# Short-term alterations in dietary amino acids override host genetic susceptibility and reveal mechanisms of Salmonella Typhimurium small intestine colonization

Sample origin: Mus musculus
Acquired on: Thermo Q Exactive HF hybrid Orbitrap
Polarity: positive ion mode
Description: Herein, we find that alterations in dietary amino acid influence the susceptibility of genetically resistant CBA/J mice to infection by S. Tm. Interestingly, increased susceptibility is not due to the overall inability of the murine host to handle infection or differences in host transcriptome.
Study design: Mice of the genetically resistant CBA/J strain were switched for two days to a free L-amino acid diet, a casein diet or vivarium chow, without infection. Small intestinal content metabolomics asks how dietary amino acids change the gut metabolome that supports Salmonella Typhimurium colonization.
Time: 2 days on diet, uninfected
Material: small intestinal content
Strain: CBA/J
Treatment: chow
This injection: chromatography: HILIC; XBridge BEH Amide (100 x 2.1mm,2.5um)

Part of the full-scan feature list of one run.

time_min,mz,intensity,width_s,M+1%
5.23,316.1503,3.8e5,6,-
5.23,402.1605,2.0e6,4,17
5.23,357.1767,6.4e5,6,-
5.23,318.2023,6.3e5,6,14
5.23,116.0705,6.2e5,29,-
5.23,288.1917,6.2e5,6,-
5.25,276.1342,7.7e5,8,16
5.25,289.1393,6.1e5,6,-
5.25,345.2132,1.7e6,5,15
5.26,325.1393,3.0e6,6,17
5.26,294.1812,1.2e6,6,18
5.26,407.1159,6.0e5,6,-
5.26,321.1556,4.5e5,5,23
5.27,330.2022,4.9e5,14,-
5.28,516.2287,9.7e5,4,21
5.28,280.1655,6.6e5,6,15
5.28,455.2498,3.8e5,21,-
5.28,246.1085,5.3e5,6,-
5.29,308.1967,8.6e5,8,19
5.29,304.1390,9.0e5,4,-
5.29,186.0874,6.5e5,5,-
5.29,609.2509,6.2e5,5,30
5.30,614.1713,4.5e5,6,30
5.30,150.1126,4.6e5,5,-
5.30,358.1971,1.1e6,7,18
5.30,517.2769,8.2e5,4,32
5.30,544.2600,6.2e5,5,-
5.31,359.2287,1.7e6,5,16
5.31,435.1472,1.2e6,6,-
5.31,435.2964,7.6e5,5,28
5.31,711.2901,6.7e5,5,-
5.31,841.4814,6.1e5,12,50
5.32,160.0969,3.9e5,5,-
5.32,565.2979,8.6e5,4,26
5.33,237.1234,8.4e5,5,11
5.33,543.3500,4.9e5,4,30
5.34,513.2993,2.0e6,5,28
5.34,131.1180,2.0e6,6,-
5.34,403.2550,1.4e6,5,-
5.34,416.2290,4.9e5,8,27
5.34,133.1053,2.5e6,2,-
5.34,556.2765,1.1e6,4,30
5.34,114.0913,7.2e5,6,-
5.34,210.0373,6.7e5,6,8
5.35,176.1282,8.3e5,6,9
5.35,212.1030,6.7e5,6,-
5.35,300.1917,4.4e5,13,-
5.36,227.1390,1.2e6,6,-
5.37,959.5204,1.7e6,5,58
5.37,295.1652,6.1e5,5,16
5.37,394.2183,5.2e5,4,17
5.37,154.0499,5.2e5,5,-
5.37,213.0771,5.2e5,6,-
5.37,158.1176,1.4e6,6,10
5.37,416.2501,6.1e5,4,23
5.37,449.2241,4.1e5,3,23
5.38,247.0925,1.4e6,4,10
5.38,378.1869,1.1e6,4,-
5.38,404.1526,9.2e5,4,16
5.38,202.1187,8.1e5,11,-
5.38,382.1705,7.8e5,4,15
5.38,218.0925,7.0e5,4,13
5.38,285.1056,5.7e5,3,-
5.38,263.1237,5.1e5,4,13
5.38,220.1180,3.9e5,4,-
5.38,276.1441,3.8e5,4,-
5.38,228.1707,1.6e6,5,14
5.38,269.0743,1.3e6,3,11
5.39,134.0448,6.0e5,4,-
5.39,288.1917,1.7e6,3,14
5.39,84.9117,4.9e5,5,-
5.40,599.3162,8.2e5,3,31
5.40,182.0813,4.0e5,5,-
5.40,310.1734,3.7e5,3,-
5.40,285.0483,1.3e6,2,9
5.40,234.0873,8.5e5,3,11
5.40,226.0112,4.1e5,2,-
5.41,615.2901,2.5e6,2,28
5.41,301.0795,7.5e5,2,10
5.41,420.1264,6.7e5,2,18
5.41,326.1475,1.3e6,1,13
5.41,441.2108,4.8e5,1,15
5.42,199.1190,9.9e5,4,-
5.42,241.0949,5.4e5,1,-
5.42,254.1611,1.9e6,6,-
5.44,74.0964,3.0e6,1,-
5.44,174.1351,6.9e5,5,7
5.45,122.9245,1.6e6,1,-
5.47,311.1600,1.3e6,7,16
5.47,237.1234,3.8e5,5,16
5.47,206.8860,9.8e5,2,-
5.48,307.1652,9.0e5,5,17
5.48,281.1496,1.1e6,5,15
5.49,294.1812,3.7e5,8,16
5.50,290.8472,2.4e6,3,-
5.50,118.0862,2.0e6,1,-
5.50,242.1612,6.0e5,5,10
5.51,74.0964,2.8e6,1,-
5.51,206.8860,1.5e6,4,3
5.51,292.8453,7.3e5,5,-
